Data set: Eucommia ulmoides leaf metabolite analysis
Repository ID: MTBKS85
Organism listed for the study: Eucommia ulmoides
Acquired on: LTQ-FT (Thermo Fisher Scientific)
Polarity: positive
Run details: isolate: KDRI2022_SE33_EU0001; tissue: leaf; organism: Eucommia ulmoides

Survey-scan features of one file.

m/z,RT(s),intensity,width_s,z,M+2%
308.001,376,2.9e4,16,-,-
380.032,376,2.2e4,16,-,-
610.220,376,1.9e4,11,-,-
382.081,376,1.7e4,20,-,-
702.234,377,6.1e4,6,-,-
702.255,377,5.3e4,6,-,-
1065.313,377,4.9e4,5,1,-
235.181,377,4.5e4,14,-,-
593.193,377,3.7e4,6,-,-
704.214,377,3.0e4,6,-,-
723.161,377,1.9e4,8,-,-
366.109,379,5.4e4,6,-,-
342.139,380,6.6e4,6,1,-
432.208,380,1.4e4,9,-,-
708.226,382,6.8e4,21,-,-
342.131,382,1.7e4,9,-,-
381.076,383,5.8e4,18,-,-
505.176,383,4.5e4,17,-,-
667.229,383,3.0e4,14,-,-
649.191,383,1.6e4,12,1,-
343.115,383,1.5e4,12,-,-
649.208,383,1.3e4,10,-,-
361.134,383,1.3e4,14,-,-
707.189,385,5.2e4,23,1,-
707.210,385,3.2e4,21,-,-
685.209,385,1.4e4,17,-,-
343.124,386,6.6e4,17,1,-
322.150,386,2.5e4,4,-,-
487.166,388,6.6e4,15,-,-
504.193,388,5.2e4,12,1,-
684.257,388,4.4e4,15,1,-
509.148,388,3.9e4,14,-,-
326.116,388,3.4e4,14,-,-
1027.357,388,3.3e4,17,1,-
671.201,388,2.9e4,14,-,-
705.186,388,2.5e4,11,-,-
381.085,388,2.4e4,17,-,-
523.187,388,2.4e4,15,-,-
666.245,388,2.4e4,12,1,-
525.122,388,2.4e4,12,-,-
